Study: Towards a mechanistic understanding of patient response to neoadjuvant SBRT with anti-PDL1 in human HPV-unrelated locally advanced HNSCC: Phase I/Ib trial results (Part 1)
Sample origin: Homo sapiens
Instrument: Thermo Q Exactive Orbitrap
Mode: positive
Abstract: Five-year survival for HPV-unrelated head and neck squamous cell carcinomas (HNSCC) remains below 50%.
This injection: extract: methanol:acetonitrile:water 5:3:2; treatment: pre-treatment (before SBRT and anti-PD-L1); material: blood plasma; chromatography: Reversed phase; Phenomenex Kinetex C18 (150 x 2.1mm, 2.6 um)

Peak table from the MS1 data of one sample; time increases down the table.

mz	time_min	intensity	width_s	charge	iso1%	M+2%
789.614	1.95	1.8e5	11	-	-	-
343.787	1.95	1.1e5	7	-	-	-
571.358	1.95	6.7e4	7	-	-	-
384.295	1.95	6.1e4	3	-	-	-
190.086	1.95	6.0e4	1	-	-	-
558.290	1.95	5.8e4	3	-	-	-
297.242	1.95	5.2e4	5	-	-	-
299.258	1.95	4.9e4	5	-	-	-
673.526	1.95	4.9e4	5	-	-	-
809.649	1.95	4.8e4	3	-	-	-
134.060	1.95	4.6e4	6	-	-	-
484.303	1.95	4.5e4	2	-	-	-
193.122	1.95	4.5e4	5	-	-	-
456.331	1.95	4.2e4	3	-	-	-
109.522	1.95	3.9e4	3	-	-	-
188.128	1.95	3.5e4	3	-	-	-
182.081	1.95	3.3e4	2	-	-	-
143.107	1.95	3.3e4	7	-	-	-
198.185	1.95	3.1e4	2	-	-	-
245.211	1.95	2.9e4	2	-	-	-
87.045	1.95	2.9e4	1	-	-	-
255.206	1.95	1.1e5	4	-	-	-
347.221	1.95	9.5e4	3	-	-	-
481.348	1.95	9.1e4	4	-	-	-
768.552	1.95	8.0e4	11	-	-	-
150.128	1.95	6.1e4	7	-	-	-
155.143	1.95	5.1e4	7	-	-	-
330.264	1.95	4.4e4	2	-	-	-
183.101	1.95	4.3e4	4	-	-	-
95.086	1.95	4.1e4	4	-	-	-
144.138	1.95	3.8e4	6	-	-	-
158.081	1.95	3.8e4	5	-	-	-
112.076	1.95	3.5e4	3	-	-	-
818.589	1.96	3.8e4	4	-	-	-
119.086	1.96	3.1e4	5	-	-	-
763.593	1.96	2.0e5	6	-	-	-
482.360	1.96	1.6e5	10	1	28	-
690.562	1.96	1.2e5	7	-	-	-
744.553	1.96	9.1e4	7	1	64	-
812.670	1.96	8.9e4	7	-	-	-
450.321	1.96	7.1e4	3	-	-	-
151.075	1.96	6.8e4	4	-	-	-
566.321	1.96	6.0e4	6	-	-	-
352.291	1.96	5.6e4	7	-	-	-
315.264	1.96	4.8e4	2	-	-	-
731.539	1.96	4.6e4	4	-	-	-
195.138	1.96	4.6e4	5	-	-	-
816.573	1.96	4.6e4	4	-	-	-
516.316	1.96	3.7e4	3	-	-	-
481.311	1.96	3.3e4	4	-	-	-
356.069	1.96	3.2e4	1	-	-	-
235.133	1.96	3.0e4	5	-	-	-
721.556	1.96	2.8e4	6	-	-	-
746.568	1.97	2.1e5	11	-	-	-
275.277	1.97	1.4e5	4	-	-	-
466.316	1.97	9.7e4	4	-	-	-
83.487	1.97	9.3e4	5	-	-	-
232.190	1.97	7.5e4	3	-	-	-
432.310	1.97	6.0e4	4	-	-	-
834.597	1.97	4.9e4	9	-	-	-
240.121	1.97	4.7e4	3	-	-	-
800.578	1.97	3.6e4	4	-	-	-
796.619	1.97	2.7e4	6	-	-	-
139.075	1.97	2.7e4	2	-	-	-
772.549	1.97	2.6e4	2	-	-	-
490.198	1.97	2.5e4	2	-	-	-
737.577	1.97	2.5e4	6	-	-	-
137.046	1.98	1.7e5	4	-	-	-
480.308	1.98	1.2e5	6	-	-	-
302.214	1.98	1.2e5	3	-	-	-
151.112	1.98	9.9e4	5	-	-	-
733.556	1.98	5.3e4	10	-	-	-
83.042	1.98	5.1e4	3	-	-	-
476.277	1.98	4.3e4	4	-	-	-
414.300	1.98	3.9e4	2	-	-	-
366.263	1.98	3.6e4	3	-	-	-
301.284	1.98	2.7e4	3	-	-	-
137.096	1.98	2.4e4	3	-	-	-
214.180	1.99	2.6e5	3	1	13	-
181.086	1.99	2.3e5	3	-	-	-
772.583	1.99	1.7e5	9	-	-	-
240.232	1.99	1.6e5	4	-	-	-
810.594	1.99	1.4e5	11	-	-	-
508.340	1.99	1.4e5	7	-	-	-
368.279	1.99	1.1e5	4	-	-	-
342.277	1.99	1.0e5	4	-	-	-
747.572	1.99	9.5e4	10	-	-	-
133.101	1.99	9.1e4	5	-	-	-
295.226	1.99	8.9e4	4	-	-	-
85.068	1.99	8.2e4	4	-	-	-
322.185	1.99	7.5e4	3	-	-	-
197.153	1.99	7.1e4	8	-	-	-
227.200	1.99	6.6e4	4	-	-	-
227.164	1.99	6.3e4	4	-	-	-
746.604	1.99	6.0e4	4	-	-	-
203.091	1.99	5.6e4	4	-	-	-
796.582	1.99	5.1e4	10	-	-	-
500.086	1.99	5.1e4	3	-	-	-
265.143	1.99	4.7e4	2	-	-	-
215.164	1.99	4.3e4	4	-	-	-
